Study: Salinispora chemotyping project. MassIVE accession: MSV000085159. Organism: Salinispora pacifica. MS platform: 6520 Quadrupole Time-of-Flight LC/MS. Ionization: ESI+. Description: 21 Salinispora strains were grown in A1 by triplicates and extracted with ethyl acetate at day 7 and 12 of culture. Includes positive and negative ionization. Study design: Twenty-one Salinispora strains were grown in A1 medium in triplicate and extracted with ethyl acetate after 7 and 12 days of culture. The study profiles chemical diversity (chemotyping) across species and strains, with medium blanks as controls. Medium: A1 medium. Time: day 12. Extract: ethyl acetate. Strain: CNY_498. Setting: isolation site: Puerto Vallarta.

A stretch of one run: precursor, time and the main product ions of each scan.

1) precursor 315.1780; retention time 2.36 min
163.0722 / 999
163.9986 / 50
164.0700 / 88
177.0851 / 270
207.1004 / 289
208.0989 / 68
209.1127 / 88
210.1169 / 60
239.1248 / 594
255.9559 / 124
255.9749 / 40
283.1556 / 104
283.1739 / 66

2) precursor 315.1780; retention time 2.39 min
162.0967 / 36
163.0720 / 918
164.0724 / 249
177.0836 / 43
207.0967 / 321
236.9024 / 58
239.1246 / 999
240.8109 / 72
285.1829 / 33

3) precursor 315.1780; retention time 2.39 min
163.0719 / 999
163.1352 / 32
164.0744 / 53
164.8423 / 40
165.0863 / 119
177.0858 / 525
177.1481 / 32
208.0994 / 40
209.1110 / 133
253.1375 / 35
285.1681 / 54

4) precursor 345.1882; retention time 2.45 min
107.0349 / 154
109.0486 / 236
123.0753 / 275
123.0888 / 154
163.0724 / 667
177.0874 / 999
177.1232 / 87
177.1460 / 40

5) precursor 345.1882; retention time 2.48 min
150.1000 / 36
162.1783 / 74
163.0718 / 641
163.1115 / 39
164.0699 / 113
177.0900 / 487
177.1125 / 111
206.1009 / 81
207.0980 / 999
207.1364 / 82
208.0844 / 204
209.1245 / 101
239.1257 / 785
239.2036 / 110
255.1649 / 59
269.1359 / 126
269.1666 / 93

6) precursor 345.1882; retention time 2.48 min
109.9844 / 154
163.0703 / 985
164.0698 / 36
177.0902 / 999
177.1396 / 41
177.1624 / 33
179.1030 / 163
179.1173 / 84
195.0833 / 264
195.1163 / 53
207.0983 / 61
208.1354 / 46
258.0645 / 67
285.1699 / 71
300.0075 / 32

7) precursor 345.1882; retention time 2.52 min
163.0716 / 459
163.1548 / 66
164.0774 / 45
177.0917 / 367
207.0983 / 999
207.1362 / 50
207.1663 / 40
239.1254 / 496
283.1517 / 293
284.1505 / 350
284.1994 / 56

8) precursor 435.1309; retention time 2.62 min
113.0562 / 261
113.0783 / 63
122.9190 / 69
159.0617 / 516
159.0854 / 137
215.0226 / 160
240.8728 / 42
242.0316 / 999
243.0154 / 242
243.0394 / 411
254.3051 / 63
267.1256 / 52
277.0745 / 143
277.1059 / 36
282.1401 / 178
381.0189 / 35
432.7716 / 48
435.1293 / 648

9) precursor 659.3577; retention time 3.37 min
177.0813 / 197
207.0981 / 656
239.1240 / 276
253.1136 / 127
283.0835 / 250
283.1497 / 999
283.3391 / 123
299.1805 / 197
329.1927 / 206
345.1859 / 305
359.2043 / 489
401.1872 / 184
475.2289 / 238
521.2652 / 189
597.3153 / 322
598.2988 / 197
627.3226 / 147
629.3318 / 170

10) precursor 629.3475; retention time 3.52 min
197.9214 / 111
207.0976 / 141
282.8363 / 61
283.0801 / 126
283.1161 / 34
283.1527 / 999
284.1540 / 209
285.1478 / 80
287.7733 / 31
315.1472 / 109
475.2598 / 33

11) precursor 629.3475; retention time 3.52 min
177.0878 / 792
177.1204 / 71
179.2151 / 30
207.0987 / 999
207.1372 / 45
253.1395 / 167
283.1408 / 120

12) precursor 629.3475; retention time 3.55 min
283.1495 / 409
284.1499 / 150
315.1761 / 999
629.3393 / 143

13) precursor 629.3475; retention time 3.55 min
177.0879 / 999
177.1991 / 82
177.2130 / 37
205.9693 / 54
207.0963 / 915
207.1363 / 41
283.1497 / 479

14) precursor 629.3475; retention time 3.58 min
177.0890 / 46
253.1366 / 418
253.1740 / 67
270.1198 / 37
283.1520 / 599
283.7265 / 122
315.1757 / 999
315.2705 / 183
315.3199 / 70
316.1742 / 85
625.5921 / 48

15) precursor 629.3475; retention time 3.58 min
207.0974 / 180
283.1514 / 999
283.8964 / 65
283.9317 / 40
315.1768 / 193
582.7692 / 127

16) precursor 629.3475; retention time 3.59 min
176.1676 / 83
176.1814 / 49
177.0871 / 999
207.0968 / 213
207.1829 / 62
263.0748 / 49
283.1448 / 164
594.1266 / 43

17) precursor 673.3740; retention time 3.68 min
177.0842 / 88
207.1003 / 147
283.0821 / 59
283.1530 / 531
284.1397 / 62
285.0644 / 57
359.1728 / 90
359.2044 / 686
359.2835 / 57
359.3298 / 21
359.9369 / 37
643.3403 / 44
669.8871 / 22
673.3748 / 999

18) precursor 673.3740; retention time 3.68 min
177.0839 / 353
177.1112 / 69
206.2358 / 48
206.8409 / 58
207.0985 / 926
207.1466 / 58
283.1509 / 999
283.6913 / 32
283.7148 / 122
284.1541 / 108
329.1882 / 110
359.2026 / 675
359.2659 / 90
360.1677 / 46
360.2008 / 32

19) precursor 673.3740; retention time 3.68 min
176.1871 / 37
177.0880 / 597
207.0994 / 999
207.1513 / 33
208.0944 / 66
253.1368 / 147
283.1472 / 45
340.1477 / 31

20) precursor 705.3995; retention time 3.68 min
177.0879 / 90
207.0931 / 58
239.1207 / 194
281.7488 / 56
283.1511 / 852
313.1635 / 84
329.1945 / 41
359.2019 / 999
359.2836 / 44
359.9880 / 49
360.2011 / 60
673.3672 / 261
674.3797 / 242

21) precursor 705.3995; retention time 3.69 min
177.0856 / 554
207.0546 / 67
207.0995 / 999
207.1468 / 33
207.2035 / 37
208.0977 / 73
237.1078 / 56
253.1358 / 44
283.1482 / 323
329.1927 / 76

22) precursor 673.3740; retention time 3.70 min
177.0862 / 116
207.0962 / 83
281.7837 / 127
281.8189 / 28
283.1495 / 621
329.1864 / 151
359.2029 / 696
359.2639 / 23
360.2011 / 102
673.3693 / 999

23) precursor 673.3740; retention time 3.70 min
177.0717 / 234
177.0896 / 857
206.0258 / 37
207.0980 / 999
207.8169 / 84
208.0944 / 168
253.1345 / 442
283.1248 / 78
283.1469 / 63
327.2011 / 113

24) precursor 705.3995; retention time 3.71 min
283.1502 / 250
329.1927 / 34
359.2062 / 524
359.2508 / 40
360.7901 / 34
361.0669 / 45
542.2820 / 150
644.3364 / 138
644.3564 / 53
669.1631 / 33
669.3970 / 36
673.3722 / 999
673.8337 / 32
674.1589 / 76
674.3776 / 277
674.4259 / 68

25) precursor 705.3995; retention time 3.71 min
177.0859 / 106
207.0900 / 370
282.2747 / 46
283.1526 / 999
284.1498 / 186
284.1947 / 45
359.2013 / 531
359.3481 / 37
669.2529 / 33

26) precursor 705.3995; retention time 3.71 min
177.0888 / 417
207.0997 / 999
208.0973 / 91
237.1109 / 43
253.1317 / 109
283.1500 / 165
283.1835 / 33

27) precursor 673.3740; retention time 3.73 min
177.0781 / 133
207.0960 / 420
283.1497 / 999
359.2047 / 894
360.2025 / 104

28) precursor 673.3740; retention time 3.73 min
177.0292 / 137
177.0521 / 140
177.0882 / 999
177.1296 / 62
207.0980 / 356
208.0495 / 31
208.0999 / 67
283.1436 / 42
284.0967 / 42

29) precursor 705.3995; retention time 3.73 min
283.1488 / 999
284.1444 / 197
359.2035 / 412
359.8643 / 44
360.2021 / 152
360.2403 / 34
673.3569 / 61

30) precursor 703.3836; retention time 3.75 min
207.0940 / 291
208.0986 / 55
283.1511 / 999
284.1489 / 287
296.1446 / 55
330.1961 / 99
359.2051 / 566
359.2616 / 43
359.9651 / 69
361.0766 / 38
362.9278 / 76
673.3731 / 38
703.3732 / 115

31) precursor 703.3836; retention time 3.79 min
177.0883 / 414
177.1296 / 57
283.1502 / 587
283.3105 / 132
351.2047 / 152
351.2820 / 33
359.2031 / 823
359.2519 / 67
359.9370 / 100
521.8407 / 46
586.3829 / 33
606.6428 / 85
699.5628 / 42
703.3823 / 999

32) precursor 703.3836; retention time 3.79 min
142.0596 / 72
160.1490 / 40
206.8058 / 94
283.1544 / 503
359.2010 / 999
480.1577 / 39
670.5948 / 33

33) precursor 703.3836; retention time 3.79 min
178.0891 / 170
206.0410 / 42
207.0967 / 999
207.1324 / 129
208.1039 / 82
212.2556 / 70
283.1419 / 322
366.3956 / 33

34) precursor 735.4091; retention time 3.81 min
119.1218 / 78
206.8609 / 269
207.0628 / 313
207.0919 / 999
253.1350 / 278
281.9300 / 173
283.1497 / 657
283.2375 / 52
448.1001 / 165
572.5039 / 52
620.2250 / 105
625.8445 / 104

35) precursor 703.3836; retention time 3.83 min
283.1465 / 158
285.8758 / 79
287.3426 / 86
293.7960 / 87
359.2045 / 581
359.2309 / 181
386.6978 / 63
503.8824 / 39
631.6904 / 102
640.4399 / 47
703.3793 / 999

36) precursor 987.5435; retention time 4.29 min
207.0976 / 364
207.1314 / 61
283.1534 / 193
359.2030 / 105
556.3722 / 122
556.4061 / 55
597.3206 / 999
597.5585 / 73
597.6951 / 44
598.3384 / 130
599.1326 / 70
600.6060 / 70
616.3401 / 58
673.3690 / 416
674.3500 / 96
674.3728 / 72
674.9677 / 40
767.8856 / 55

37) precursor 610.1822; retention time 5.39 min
221.0847 / 135
221.1033 / 38
281.0514 / 492
325.7609 / 44
354.2436 / 35
355.0695 / 999
355.2549 / 89
355.8162 / 80
356.0701 / 328
371.0971 / 112
394.4201 / 34
415.0317 / 311
416.0279 / 151
489.0509 / 72
520.3774 / 136
577.1198 / 105
587.8837 / 37
610.1790 / 444

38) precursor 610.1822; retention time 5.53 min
175.1460 / 53
213.8555 / 9
221.0885 / 33
281.0134 / 80
281.0497 / 75
282.2867 / 17
326.9617 / 23
355.0669 / 199
355.3159 / 9
356.0696 / 69
410.3409 / 17
454.2420 / 10
606.7199 / 31
607.6735 / 18
610.1816 / 999

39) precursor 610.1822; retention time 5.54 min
149.0443 / 224
221.0825 / 938
221.2356 / 124
251.9641 / 169
266.0235 / 70
266.9973 / 384
281.0505 / 999
281.2417 / 73
326.9563 / 359
326.9911 / 64
327.0307 / 303
341.0146 / 369
353.2341 / 88
355.0705 / 484
392.1844 / 70
400.9789 / 698
401.9890 / 140
402.7790 / 50

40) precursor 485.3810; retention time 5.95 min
189.9742 / 23
236.0129 / 37
291.0053 / 56
485.3788 / 999

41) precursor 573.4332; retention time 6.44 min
208.1012 / 583
208.1296 / 93
222.1397 / 482
283.1517 / 819
283.1743 / 348
283.2109 / 198
330.1973 / 438
359.1979 / 241
370.8249 / 126
457.3086 / 144
457.3324 / 101
465.3593 / 433
465.6671 / 371
541.4070 / 999
541.8376 / 105
542.4045 / 102
543.2979 / 153
544.2537 / 102

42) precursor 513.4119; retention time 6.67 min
100.9104 / 19
155.0123 / 42
327.3823 / 27
327.3962 / 19
453.7304 / 16
513.4112 / 999
